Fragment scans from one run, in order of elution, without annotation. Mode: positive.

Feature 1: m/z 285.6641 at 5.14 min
m/z | rel_int
:-: | :-:
81.0710 | 20
145.1039 | 12
161.1309 | 11
200.1085 | 12
206.1148 | 48
215.1208 | 47
223.1194 | 15
224.1251 | 97
225.1286 | 17
233.1305 | 58
236.1366 | 19
242.1351 | 100
251.1415 | 97
252.1380 | 12
260.1441 | 83
263.1488 | 27
272.1540 | 82
274.1571 | 23

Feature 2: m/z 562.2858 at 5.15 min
m/z | rel_int
:-: | :-:
153.0484 | 14
174.0975 | 14
227.1514 | 14
228.1816 | 20
229.1530 | 19
267.1746 | 14
337.2527 | 41
338.2553 | 13
355.1576 | 13
428.2968 | 100
446.3100 | 67
464.3217 | 77
465.3215 | 36
482.1733 | 13
482.3388 | 47
483.3315 | 22
559.3103 | 20
560.3310 | 19

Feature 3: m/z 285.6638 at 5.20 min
m/z | rel_int
:-: | :-:
133.1031 | 18
154.0835 | 16
161.1324 | 22
169.0964 | 18
187.1073 | 18
203.1067 | 16
206.1151 | 22
215.1181 | 82
224.1247 | 66
233.1284 | 100
242.1374 | 76
251.1375 | 70
254.1483 | 19
260.1444 | 78
263.1519 | 48
272.1562 | 83
274.1552 | 35
283.1645 | 16

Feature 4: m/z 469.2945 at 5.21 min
m/z | rel_int
:-: | :-:
355.2610 | 55
356.2652 | 20
401.2486 | 20
410.2585 | 50
411.2180 | 38
419.2610 | 70
419.7675 | 21
428.2724 | 30
429.2296 | 64
431.2758 | 24
437.2711 | 23
446.2781 | 48
447.2410 | 100
448.2420 | 21
457.7861 | 59
458.2874 | 30
465.2497 | 79
466.2536 | 26

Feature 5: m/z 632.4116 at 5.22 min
m/z | rel_int
:-: | :-:
237.1678 | 10
355.2618 | 59
356.2644 | 17
373.2721 | 43
374.2776 | 20
391.2843 | 12
393.2106 | 10
411.2191 | 23
425.2322 | 10
429.2339 | 31
430.2323 | 20
431.2722 | 11
447.2398 | 37
448.2394 | 10
463.2301 | 11
465.2486 | 41
483.2644 | 9
632.4115 | 100

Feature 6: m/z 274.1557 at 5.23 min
m/z | rel_int
:-: | :-:
113.9623 | 21
158.0412 | 19
194.1049 | 17
205.0648 | 17
215.1221 | 26
218.1211 | 27
223.1033 | 28
224.1248 | 100
233.1249 | 54
242.1369 | 36
245.1313 | 20
249.1172 | 21
251.1383 | 51
252.1375 | 25
257.1622 | 26
260.1478 | 66
272.1586 | 44
274.1559 | 25

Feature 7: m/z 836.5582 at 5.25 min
m/z | rel_int
:-: | :-:
173.1357 | 6
353.2421 | 5
355.2609 | 33
356.2661 | 20
373.2714 | 27
426.3223 | 6
429.2306 | 10
431.2764 | 100
432.2791 | 21
447.2422 | 25
448.2536 | 7
465.2491 | 27
466.2524 | 7
614.4060 | 5
632.4122 | 46
632.9162 | 28
633.4207 | 9
836.5580 | 28

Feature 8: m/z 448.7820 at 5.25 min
m/z | rel_int
:-: | :-:
81.0737 | 16
337.2477 | 15
355.2286 | 16
355.2633 | 100
373.2705 | 53
392.2502 | 22
393.2006 | 16
410.2471 | 21
411.2204 | 24
412.2263 | 26
419.2501 | 36
419.7578 | 16
428.2679 | 26
429.2310 | 47
431.3217 | 15
437.2700 | 51
437.7855 | 17
447.2462 | 90

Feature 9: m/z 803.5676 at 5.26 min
m/z | rel_int
:-: | :-:
199.1476 | 7
213.1242 | 6
213.1605 | 8
341.2481 | 100
342.2498 | 16
343.2563 | 6
355.2633 | 35
356.2640 | 12
359.2562 | 69
360.2622 | 12
361.2528 | 6
373.2735 | 32
374.2817 | 10
377.2676 | 21
391.2824 | 5
395.2743 | 6
786.5734 | 4
803.5687 | 19

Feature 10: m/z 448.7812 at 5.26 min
m/z | rel_int
:-: | :-:
159.1200 | 18
227.1779 | 16
355.2611 | 100
373.2742 | 60
374.2768 | 25
401.2499 | 59
401.7602 | 36
410.2610 | 70
419.2605 | 37
428.2675 | 27
429.2316 | 55
429.2957 | 16
431.3098 | 19
437.2760 | 79
437.7746 | 20
438.2720 | 23
446.2864 | 20
447.2407 | 94

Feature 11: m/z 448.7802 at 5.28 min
m/z | rel_int
:-: | :-:
159.1113 | 29
195.1372 | 29
353.2471 | 28
355.2607 | 100
356.2630 | 43
373.2715 | 64
389.2737 | 25
409.2440 | 33
410.2607 | 47
411.2196 | 34
419.7600 | 26
427.7597 | 40
429.2339 | 35
436.2587 | 47
437.2733 | 55
437.7793 | 30
445.2238 | 33
447.2408 | 74

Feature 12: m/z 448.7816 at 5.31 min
m/z | rel_int
:-: | :-:
355.2643 | 62
371.2515 | 31
373.2716 | 76
401.2597 | 30
409.2534 | 35
410.2581 | 41
411.2198 | 42
413.3037 | 33
418.2504 | 85
419.2675 | 40
427.7657 | 37
429.2291 | 46
429.3022 | 29
437.2708 | 40
437.7763 | 32
445.2213 | 33
447.2374 | 100
447.2687 | 63

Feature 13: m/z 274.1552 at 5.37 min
m/z | rel_int
:-: | :-:
83.0524 | 21
152.0813 | 20
192.0914 | 20
196.0998 | 21
198.0979 | 23
205.0968 | 32
206.1107 | 32
210.1125 | 24
215.1159 | 55
224.1252 | 96
225.1214 | 22
233.1277 | 100
236.1352 | 23
242.1252 | 45
250.1209 | 35
262.8975 | 23
263.1591 | 30
274.1589 | 36

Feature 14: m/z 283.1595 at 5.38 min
m/z | rel_int
:-: | :-:
81.0709 | 13
91.0537 | 11
145.1012 | 18
147.1177 | 9
161.1313 | 12
169.0712 | 10
187.0870 | 10
206.1120 | 18
207.1151 | 11
214.1176 | 11
215.1177 | 48
224.1229 | 100
233.1282 | 72
242.1366 | 26
251.1375 | 9
260.1438 | 12
262.8579 | 13
272.1570 | 11

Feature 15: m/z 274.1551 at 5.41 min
m/z | rel_int
:-: | :-:
123.0845 | 25
149.1007 | 28
187.1099 | 26
195.1374 | 84
224.1144 | 31
233.1328 | 54
233.2619 | 32
235.1204 | 24
240.1228 | 25
242.1340 | 47
244.8887 | 28
255.1551 | 34
256.1655 | 26
263.1477 | 62
264.1246 | 25
266.1670 | 24
270.0792 | 32
272.1504 | 100

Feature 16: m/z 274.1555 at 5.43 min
m/z | rel_int
:-: | :-:
113.9707 | 25
131.9740 | 54
154.9899 | 55
190.1740 | 24
204.1249 | 25
215.1198 | 39
215.2750 | 23
223.1215 | 23
224.1240 | 93
233.1287 | 100
235.1076 | 36
241.1273 | 26
242.1291 | 44
245.1346 | 36
250.1302 | 50
255.1548 | 55
263.1457 | 65
272.1551 | 93

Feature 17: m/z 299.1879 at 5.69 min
m/z | rel_int
:-: | :-:
76.0248 | 13
85.0308 | 18
107.0893 | 19
110.0736 | 13
124.0677 | 15
133.1028 | 15
147.0743 | 14
149.0111 | 15
157.0972 | 12
214.1078 | 21
217.1971 | 15
239.2330 | 15
273.1313 | 19
277.1317 | 14
281.0687 | 16
283.1709 | 15
284.1831 | 15
299.1895 | 100

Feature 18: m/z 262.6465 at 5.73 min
m/z | rel_int
:-: | :-:
169.0704 | 22
175.0271 | 22
185.0448 | 15
188.0771 | 16
196.1009 | 23
206.1148 | 48
215.1182 | 24
217.0791 | 14
223.1138 | 21
224.1242 | 100
233.1274 | 51
233.2529 | 16
242.1330 | 79
247.9541 | 17
249.1155 | 14
251.1388 | 21
254.1449 | 24
261.1260 | 13

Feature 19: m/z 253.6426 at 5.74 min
m/z | rel_int
:-: | :-:
129.0680 | 32
154.0863 | 24
162.0907 | 25
163.0739 | 24
169.0714 | 29
178.0770 | 24
185.0871 | 22
194.0957 | 36
194.2435 | 22
196.0959 | 44
206.1152 | 25
209.0886 | 27
214.1125 | 22
224.1241 | 100
236.1277 | 24
236.2874 | 33
242.1322 | 73
245.1350 | 24

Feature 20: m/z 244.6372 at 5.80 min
m/z | rel_int
:-: | :-:
81.0730 | 7
107.0858 | 7
143.0113 | 4
159.1193 | 3
170.0797 | 8
177.0819 | 8
179.0438 | 4
197.1034 | 7
203.0548 | 5
203.1022 | 5
206.1148 | 10
215.0935 | 5
215.1168 | 13
224.1226 | 38
233.0927 | 4
233.1295 | 64
235.1266 | 6
242.1332 | 100

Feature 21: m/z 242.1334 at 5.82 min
m/z | rel_int
:-: | :-:
130.1700 | 9
161.1316 | 7
170.0814 | 10
173.1019 | 11
188.1240 | 11
190.1000 | 10
190.1435 | 7
194.0992 | 15
206.1153 | 17
215.1120 | 28
224.1239 | 100
224.2005 | 9
232.1164 | 8
233.1245 | 41
233.1976 | 8
234.1345 | 13
235.1184 | 13
242.1332 | 82

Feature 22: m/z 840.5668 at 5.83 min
m/z | rel_int
:-: | :-:
355.2620 | 8
356.2634 | 5
357.2694 | 2
373.2711 | 5
374.2797 | 3
375.2785 | 3
426.3199 | 2
429.2599 | 5
431.2756 | 100
432.2799 | 26
433.2810 | 7
449.2839 | 9
465.2523 | 5
466.2590 | 2
632.4144 | 2
819.5847 | 2
840.5653 | 15

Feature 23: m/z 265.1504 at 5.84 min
m/z | rel_int
:-: | :-:
119.0868 | 6
164.0846 | 7
169.0654 | 8
170.0443 | 5
175.1473 | 5
197.1084 | 9
206.1117 | 9
215.1169 | 18
224.1241 | 61
233.1291 | 58
234.1423 | 5
236.8492 | 5
239.1034 | 6
241.1362 | 5
242.1363 | 100
244.1292 | 13
251.1431 | 14
254.1480 | 8

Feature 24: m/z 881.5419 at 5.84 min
m/z | rel_int
:-: | :-:
175.1527 | 6
213.1621 | 5
319.2439 | 5
337.2475 | 8
355.2606 | 94
356.2653 | 30
357.2708 | 7
373.2730 | 100
374.2743 | 28
391.2852 | 31
447.2548 | 6
465.2520 | 10
470.3454 | 14
475.2519 | 5
477.2108 | 5
632.4128 | 6
783.5850 | 17
784.5967 | 10

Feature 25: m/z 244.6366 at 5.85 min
m/z | rel_int
:-: | :-:
107.0855 | 8
128.0617 | 5
155.0689 | 5
171.0922 | 7
183.0833 | 7
195.0509 | 9
196.0926 | 7
203.1004 | 6
206.1129 | 8
213.1649 | 6
215.1171 | 19
224.1223 | 57
229.1934 | 6
232.1143 | 8
233.1300 | 72
239.1043 | 7
242.1035 | 7
242.1356 | 100

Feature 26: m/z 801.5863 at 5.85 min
m/z | rel_int
:-: | :-:
147.1156 | 4
151.1097 | 4
181.1245 | 3
193.1276 | 3
213.1643 | 4
245.1518 | 5
247.1708 | 4
337.2509 | 3
355.2611 | 100
356.2637 | 20
357.2736 | 6
373.2727 | 81
374.2762 | 33
391.2094 | 4
391.2795 | 12
392.2852 | 3
393.2255 | 3
801.5934 | 3

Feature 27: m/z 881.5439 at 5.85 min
m/z | rel_int
:-: | :-:
221.1588 | 5
245.1504 | 6
337.2515 | 4
355.2618 | 100
356.2661 | 24
357.2729 | 6
373.2732 | 58
374.2739 | 18
390.2955 | 5
391.2808 | 14
431.2717 | 10
447.2376 | 5
470.3441 | 11
477.2606 | 4
783.5864 | 5
784.5554 | 5
838.5214 | 5
841.5098 | 5

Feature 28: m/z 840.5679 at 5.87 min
m/z | rel_int
:-: | :-:
355.2623 | 5
356.2652 | 4
357.2725 | 3
373.2747 | 4
374.2726 | 2
375.2818 | 2
429.2391 | 2
431.2169 | 3
431.2753 | 100
432.2811 | 26
433.2822 | 6
449.2838 | 6
450.2905 | 5
465.2527 | 6
819.5903 | 2
840.5671 | 16

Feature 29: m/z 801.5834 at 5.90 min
m/z | rel_int
:-: | :-:
227.1815 | 4
241.2035 | 6
245.1573 | 4
256.2100 | 4
274.2653 | 5
299.1320 | 4
337.2497 | 8
355.2633 | 100
356.2647 | 23
357.2703 | 6
373.2715 | 67
374.2719 | 17
375.2796 | 6
391.2017 | 4
391.2812 | 12
393.2134 | 5
447.2323 | 4
465.2471 | 4

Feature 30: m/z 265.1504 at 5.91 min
m/z | rel_int
:-: | :-:
119.0844 | 22
132.0915 | 14
163.0754 | 16
193.1225 | 13
196.0922 | 27
203.1374 | 13
207.0970 | 14
207.1566 | 14
215.1192 | 16
224.1230 | 66
225.1154 | 20
233.1282 | 89
242.1323 | 100
244.1232 | 17
251.1370 | 26
254.1411 | 27
260.1431 | 14
263.1516 | 14

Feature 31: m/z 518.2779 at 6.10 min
m/z | rel_int
:-: | :-:
267.1407 | 7
395.2246 | 20
396.2226 | 8
413.2378 | 44
414.2375 | 17
429.2310 | 13
431.2458 | 56
432.2462 | 32
449.2577 | 75
450.2594 | 21
465.2520 | 10
467.2670 | 74
468.2679 | 37
477.2536 | 13
495.2615 | 100
496.2644 | 42
497.2616 | 7
513.2732 | 7

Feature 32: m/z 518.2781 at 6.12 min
m/z | rel_int
:-: | :-:
125.0353 | 6
413.2350 | 26
414.2365 | 6
431.2464 | 59
432.2545 | 18
447.2360 | 10
449.2545 | 51
450.2626 | 14
465.2534 | 15
467.2633 | 42
468.2772 | 18
471.2324 | 7
477.2539 | 10
485.3182 | 6
493.2447 | 6
495.2632 | 100
496.2698 | 30
513.2768 | 11

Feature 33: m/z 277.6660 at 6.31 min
m/z | rel_int
:-: | :-:
81.0729 | 13
107.0900 | 10
109.1030 | 14
121.1007 | 13
161.0688 | 10
175.0239 | 16
176.0840 | 15
190.0888 | 10
205.1154 | 11
206.0955 | 13
225.1323 | 100
230.1047 | 15
231.0620 | 11
234.1554 | 12
235.0796 | 14
237.1436 | 45
246.1488 | 14
268.1531 | 10

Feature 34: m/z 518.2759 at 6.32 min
m/z | rel_int
:-: | :-:
95.0103 | 6
255.1632 | 5
322.2310 | 5
395.2190 | 7
413.2355 | 29
414.2379 | 16
431.2445 | 43
432.2524 | 19
441.2883 | 6
449.2536 | 44
450.2540 | 9
467.2664 | 48
468.2691 | 12
495.2632 | 100
496.2590 | 15
497.2736 | 5
513.2760 | 6
514.2815 | 5

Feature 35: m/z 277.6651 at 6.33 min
m/z | rel_int
:-: | :-:
81.0738 | 13
133.1008 | 16
147.1166 | 17
164.0945 | 14
169.0916 | 13
192.1052 | 12
207.0477 | 14
216.1232 | 29
224.1232 | 17
225.1295 | 70
228.1429 | 22
230.0938 | 12
237.1407 | 100
240.0967 | 12
246.1427 | 22
248.1487 | 57
266.1632 | 27
267.1230 | 19

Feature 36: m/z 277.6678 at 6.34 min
m/z | rel_int
:-: | :-:
143.0549 | 21
149.1314 | 21
161.1264 | 34
167.0796 | 20
215.1722 | 20
216.1315 | 33
224.1235 | 25
225.1334 | 100
229.8564 | 21
233.1300 | 18
235.0868 | 31
237.1405 | 92
245.1025 | 19
245.1378 | 23
248.1497 | 44
257.1609 | 20
261.1088 | 21
265.0580 | 20

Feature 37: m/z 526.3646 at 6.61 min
m/z | rel_int
:-: | :-:
96.0879 | 14
111.1208 | 14
114.0667 | 18
129.1297 | 15
142.0268 | 100
144.0298 | 16
144.1373 | 15
225.0385 | 14
227.1743 | 19
247.0261 | 14
284.0549 | 15
313.2153 | 14
385.3408 | 29
414.2805 | 17
431.2561 | 20
447.2402 | 14
501.1371 | 15
501.5338 | 22

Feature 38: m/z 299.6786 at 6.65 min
m/z | rel_int
:-: | :-:
81.0720 | 9
154.9437 | 11
159.1145 | 12
165.1265 | 13
174.1013 | 11
215.1158 | 11
224.1213 | 14
229.1328 | 15
235.1696 | 9
238.1389 | 23
247.1483 | 29
248.7447 | 9
256.1503 | 100
257.1557 | 17
259.1517 | 17
265.1544 | 45
268.1513 | 18
280.2699 | 15

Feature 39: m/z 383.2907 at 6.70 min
m/z | rel_int
:-: | :-:
139.0829 | 11
159.1200 | 15
161.1301 | 19
199.1286 | 10
200.0927 | 10
205.1233 | 13
243.1726 | 13
297.1331 | 10
299.2400 | 10
323.7433 | 9
329.2407 | 9
338.6781 | 17
339.1952 | 9
345.2130 | 9
347.2707 | 10
380.6599 | 9
381.2477 | 21
383.2923 | 100

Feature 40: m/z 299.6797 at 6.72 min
m/z | rel_int
:-: | :-:
89.0632 | 33
131.0879 | 25
133.0993 | 26
137.0982 | 27
169.0690 | 31
178.0846 | 33
220.1214 | 33
229.1339 | 37
238.1352 | 36
247.1467 | 55
256.1473 | 100
265.1309 | 25
265.1597 | 74
268.2382 | 26
279.1624 | 28
280.2357 | 31
283.1523 | 27
284.2970 | 61

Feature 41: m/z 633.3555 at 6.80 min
m/z | rel_int
:-: | :-:
89.0291 | 6
134.1148 | 4
159.1194 | 4
271.2130 | 4
299.2504 | 4
319.2971 | 4
380.1208 | 4
401.3181 | 4
411.2477 | 8
415.2662 | 5
423.2773 | 4
431.2522 | 4
449.2528 | 6
573.2101 | 5
621.4367 | 4
631.2003 | 4
631.3507 | 5
633.3556 | 100

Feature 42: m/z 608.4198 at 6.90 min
m/z | rel_int
:-: | :-:
195.1402 | 4
243.2138 | 4
357.2762 | 75
358.2803 | 21
394.2680 | 5
395.2196 | 5
403.2645 | 4
413.2356 | 22
414.2389 | 4
431.2464 | 35
432.2537 | 11
447.2423 | 7
449.2569 | 36
450.2590 | 11
467.2679 | 20
599.4145 | 13
599.9155 | 5
608.4190 | 100

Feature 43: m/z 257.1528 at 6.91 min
m/z | rel_int
:-: | :-:
81.0735 | 5
171.0849 | 6
177.0847 | 5
184.0885 | 7
185.0506 | 5
207.1236 | 9
216.1291 | 12
225.1313 | 57
226.1372 | 5
233.1248 | 9
234.1367 | 100
237.1437 | 22
243.1386 | 17
246.1457 | 47
247.1442 | 6
253.1090 | 5
255.1498 | 7
257.1519 | 7

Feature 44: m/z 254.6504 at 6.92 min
m/z | rel_int
:-: | :-:
93.0702 | 10
95.0853 | 12
123.0635 | 8
143.0518 | 8
161.0685 | 8
161.1306 | 10
171.0808 | 13
175.0920 | 8
184.2028 | 8
197.1060 | 15
216.1277 | 11
225.1346 | 86
231.1740 | 9
233.1319 | 9
234.1395 | 100
237.1402 | 11
243.1452 | 20
246.1440 | 12

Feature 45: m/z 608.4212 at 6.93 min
m/z | rel_int
:-: | :-:
161.1342 | 9
215.1777 | 5
247.1688 | 6
357.2776 | 54
358.2804 | 14
395.2259 | 13
413.2357 | 16
414.2402 | 6
431.2454 | 29
432.2529 | 8
447.2400 | 5
449.2555 | 34
450.2621 | 10
467.2678 | 10
468.2667 | 4
599.4165 | 8
599.9178 | 8
608.4208 | 100

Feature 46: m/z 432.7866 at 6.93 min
m/z | rel_int
:-: | :-:
147.1194 | 8
161.1308 | 7
221.1494 | 8
249.1826 | 7
357.2778 | 100
358.2772 | 14
395.2252 | 19
403.2682 | 33
403.7667 | 8
404.2737 | 9
412.2723 | 66
412.7769 | 30
413.2346 | 48
414.2402 | 20
414.2791 | 7
421.2765 | 65
421.7811 | 30
431.2459 | 63

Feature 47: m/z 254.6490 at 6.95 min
m/z | rel_int
:-: | :-:
91.0596 | 12
107.0836 | 14
148.0684 | 13
150.0607 | 16
159.0894 | 12
161.0986 | 12
162.1498 | 11
170.0772 | 32
181.0567 | 15
184.0893 | 13
198.1070 | 11
206.1068 | 11
216.1254 | 26
225.1336 | 100
233.1327 | 16
234.1368 | 71
237.1318 | 18
243.1480 | 16

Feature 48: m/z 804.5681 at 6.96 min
m/z | rel_int
:-: | :-:
357.2779 | 30
358.2815 | 10
395.2215 | 3
410.3238 | 4
412.2706 | 3
413.2637 | 13
414.2664 | 3
415.2805 | 100
416.2839 | 26
431.2467 | 8
433.2917 | 22
434.2904 | 3
449.2566 | 8
467.2691 | 3
608.4207 | 33
608.9229 | 20
609.4241 | 7
609.9247 | 4

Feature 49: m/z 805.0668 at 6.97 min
m/z | rel_int
:-: | :-:
329.2444 | 3
357.2773 | 25
358.2815 | 6
410.3222 | 4
411.2155 | 3
413.2661 | 13
414.2697 | 3
415.2798 | 100
416.2832 | 19
431.2466 | 5
433.2914 | 18
434.2953 | 3
449.2553 | 9
608.4200 | 13
608.9251 | 15
609.4207 | 6
609.9200 | 3
785.5899 | 2

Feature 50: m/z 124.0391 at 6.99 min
m/z | rel_int
:-: | :-:
99.9507 | 3
124.0386 | 100

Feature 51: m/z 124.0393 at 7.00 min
m/z | rel_int
:-: | :-:
80.0492 | 8
124.0396 | 100

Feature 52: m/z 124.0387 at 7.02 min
m/z | rel_int
:-: | :-:
117.9570 | 4
124.0382 | 100

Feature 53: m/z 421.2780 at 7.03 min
m/z | rel_int
:-: | :-:
81.0737 | 7
121.0997 | 11
134.0272 | 20
149.1314 | 9
159.1151 | 30
161.1322 | 10
185.1303 | 15
189.1278 | 9
337.2515 | 15
355.2596 | 20
356.2725 | 16
357.2735 | 10
383.2972 | 38
401.3049 | 100
402.3120 | 19
405.2397 | 10
419.3188 | 47
421.2776 | 8

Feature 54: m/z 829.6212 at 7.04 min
m/z | rel_int
:-: | :-:
161.1307 | 10
299.2573 | 9
321.2627 | 8
337.2536 | 11
355.2602 | 9
357.2795 | 100
358.2798 | 38
375.2829 | 8
383.2917 | 24
401.3040 | 25
419.3128 | 33
437.1938 | 31
437.2698 | 8
440.2775 | 31
630.4272 | 10
631.4379 | 8
631.9120 | 12
829.6132 | 11

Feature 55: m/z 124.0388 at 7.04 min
m/z | rel_int
:-: | :-:
78.0350 | 5
80.0498 | 12
84.0567 | 4
124.0373 | 100

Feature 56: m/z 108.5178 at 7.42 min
m/z | rel_int
:-: | :-:
88.9585 | 7
90.9432 | 8
96.0093 | 21
97.5144 | 10
98.5143 | 100
106.5242 | 8

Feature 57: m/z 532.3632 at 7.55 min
m/z | rel_int
:-: | :-:
88.0237 | 5
96.0908 | 5
102.9185 | 5
107.0482 | 5
161.1301 | 7
201.0688 | 16
226.1286 | 6
243.0838 | 6
253.1145 | 5
259.1088 | 8
263.1086 | 6
265.1864 | 6
273.1089 | 5
327.2149 | 5
512.3209 | 6
529.2954 | 9
530.2703 | 8
532.3682 | 100

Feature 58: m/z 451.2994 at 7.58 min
m/z | rel_int
:-: | :-:
76.0242 | 4
107.0835 | 5
137.1287 | 4
162.0192 | 10
179.0479 | 42
181.0434 | 4
189.1670 | 5
198.0501 | 8
216.0594 | 6
239.2346 | 4
273.2497 | 4
282.2783 | 15
313.2719 | 100
314.2792 | 13
393.2400 | 11
436.2791 | 23
437.2837 | 5
451.2982 | 6

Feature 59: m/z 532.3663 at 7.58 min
m/z | rel_int
:-: | :-:
79.0546 | 10
136.9197 | 11
137.0971 | 8
137.1339 | 9
138.1384 | 8
165.0528 | 8
201.0700 | 12
272.8791 | 9
315.1708 | 8
339.2141 | 8
396.0685 | 9
443.2642 | 9
454.3096 | 9
495.3135 | 9
517.3220 | 11
529.2972 | 9
529.3442 | 8
532.3666 | 100

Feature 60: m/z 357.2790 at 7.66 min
m/z | rel_int
:-: | :-:
101.0620 | 65
109.1014 | 82
123.1196 | 41
130.0809 | 50
133.1030 | 81
160.1250 | 38
161.1275 | 66
197.1301 | 41
203.1785 | 39
215.1833 | 54
220.9204 | 41
221.1525 | 66
243.1790 | 42
247.2402 | 69
257.2220 | 100
265.2470 | 47
341.2517 | 53
355.2042 | 41

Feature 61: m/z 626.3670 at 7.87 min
m/z | rel_int
:-: | :-:
122.0646 | 5
137.1368 | 5
165.0930 | 10
239.1801 | 5
286.0711 | 43
292.3019 | 18
331.1245 | 5
355.2339 | 7
385.3115 | 5
390.2855 | 9
416.3363 | 5
417.2265 | 5
443.2393 | 5
490.1879 | 5
534.3239 | 8
576.8064 | 6
624.4042 | 6
626.3644 | 100

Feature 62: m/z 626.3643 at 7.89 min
m/z | rel_int
:-: | :-:
109.8418 | 10
126.0978 | 8
162.1125 | 11
205.1201 | 8
207.0026 | 14
212.0463 | 10
243.0239 | 8
268.0555 | 9
286.0685 | 77
292.3011 | 29
489.3641 | 8
498.0582 | 9
531.2416 | 9
534.3141 | 17
535.3217 | 17
623.2990 | 9
624.4077 | 11
626.3716 | 100

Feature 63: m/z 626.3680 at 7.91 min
m/z | rel_int
:-: | :-:
83.0883 | 10
133.0678 | 8
183.1443 | 8
223.1571 | 8
282.2210 | 9
286.0634 | 41
292.2987 | 20
318.1813 | 10
385.0546 | 9
390.2685 | 10
401.0981 | 9
483.3233 | 8
507.1241 | 8
509.0592 | 8
534.3123 | 12
591.9855 | 9
608.3539 | 8
626.3678 | 100

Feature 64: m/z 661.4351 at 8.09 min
m/z | rel_int
:-: | :-:
129.0677 | 3
162.1365 | 3
229.1531 | 100
230.1581 | 10
281.1101 | 4
325.1733 | 3
339.2888 | 9
389.0356 | 3
389.1841 | 7
390.1794 | 6
392.1163 | 3
441.0309 | 3
516.7336 | 4
644.4307 | 4
647.2455 | 3
659.3503 | 3
659.5005 | 3
661.4330 | 36

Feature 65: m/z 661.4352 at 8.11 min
m/z | rel_int
:-: | :-:
121.1010 | 5
189.1526 | 4
229.1527 | 100
230.1545 | 15
313.2505 | 5
319.6845 | 5
337.2849 | 5
339.2874 | 14
358.2092 | 4
391.9288 | 4
397.1694 | 3
460.3068 | 3
510.7949 | 4
564.4330 | 4
572.0157 | 3
573.7866 | 3
623.7192 | 4
661.4287 | 28

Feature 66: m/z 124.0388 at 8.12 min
m/z | rel_int
:-: | :-:
80.0451 | 5
124.0388 | 100

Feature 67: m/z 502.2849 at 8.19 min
m/z | rel_int
:-: | :-:
86.0956 | 10
223.0523 | 7
367.2153 | 7
397.2355 | 8
415.2491 | 41
433.2569 | 60
434.2635 | 12
451.2253 | 9
451.2724 | 100
452.2736 | 37
469.2795 | 11
479.2667 | 79
480.2735 | 11
495.8485 | 8
499.3351 | 17
500.2515 | 11
500.3272 | 7
500.3738 | 18

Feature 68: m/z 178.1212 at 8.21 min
m/z | rel_int
:-: | :-:
111.9500 | 7
119.0470 | 14
149.0069 | 7
151.0847 | 15
156.9723 | 10
167.0271 | 8
178.1203 | 100

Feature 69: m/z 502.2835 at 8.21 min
m/z | rel_int
:-: | :-:
87.0239 | 8
137.0321 | 7
236.0177 | 7
246.0768 | 7
397.2382 | 12
415.2468 | 27
416.2574 | 7
423.2397 | 7
433.2587 | 44
434.2645 | 27
451.2326 | 8
451.2751 | 100
452.2748 | 31
453.2609 | 10
479.2652 | 52
480.2680 | 13
499.3463 | 14
500.3651 | 13

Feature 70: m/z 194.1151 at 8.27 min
m/z | rel_int
:-: | :-:
90.0616 | 11
93.0700 | 15
116.9573 | 8
120.0799 | 10
133.0858 | 12
135.0414 | 47
136.0821 | 12
152.9708 | 13
170.9455 | 9
171.0822 | 15
194.1166 | 100

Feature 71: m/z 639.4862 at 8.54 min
m/z | rel_int
:-: | :-:
204.1390 | 2
251.1304 | 2
321.2078 | 24
322.2183 | 5
339.2186 | 84
340.2217 | 22
341.2288 | 3
342.1996 | 2
343.2151 | 4
345.2427 | 2
355.2040 | 2
357.2284 | 78
358.2320 | 17
359.2505 | 2
375.2405 | 32
376.2443 | 6
623.4119 | 4
639.4866 | 100

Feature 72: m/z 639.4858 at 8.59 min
m/z | rel_int
:-: | :-:
321.2063 | 19
322.2096 | 4
339.2183 | 100
340.2236 | 20
341.2247 | 4
355.2102 | 2
357.1808 | 4
357.2299 | 83
358.2303 | 14
375.2396 | 29
376.2415 | 10
391.2118 | 2
419.3546 | 3
457.3116 | 2
639.4863 | 83

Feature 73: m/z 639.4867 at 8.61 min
m/z | rel_int
:-: | :-:
102.8776 | 4
313.2740 | 5
321.2078 | 25
322.2163 | 5
339.1850 | 4
339.2197 | 73
340.2242 | 17
341.2115 | 4
343.2089 | 4
357.1839 | 5
357.2286 | 86
358.2337 | 24
373.2291 | 3
375.2403 | 22
376.2484 | 7
475.3143 | 3
488.7203 | 4
639.4833 | 100

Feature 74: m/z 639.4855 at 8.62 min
m/z | rel_int
:-: | :-:
213.1213 | 2
239.1167 | 2
321.1753 | 2
321.2074 | 12
322.2128 | 4
339.1784 | 3
339.2200 | 56
340.2236 | 11
345.2332 | 4
357.2301 | 51
358.2329 | 10
367.1819 | 2
375.2406 | 13
376.2511 | 3
377.2458 | 2
510.7268 | 2
637.3680 | 2
639.4885 | 100

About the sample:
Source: Mus musculus
MS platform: maXis
Study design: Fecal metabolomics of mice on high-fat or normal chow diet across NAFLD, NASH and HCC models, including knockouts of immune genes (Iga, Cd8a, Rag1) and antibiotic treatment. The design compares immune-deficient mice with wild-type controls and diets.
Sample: health: T1d, NASH driven HCC; treatment: high-fat diet; time: 6 months; method: reverse phase C18, ESI positive, maXis Impact HD; strain: C57Bl/6; material: feces; extract: ethanol-water (9:1); antibiotics: none
Data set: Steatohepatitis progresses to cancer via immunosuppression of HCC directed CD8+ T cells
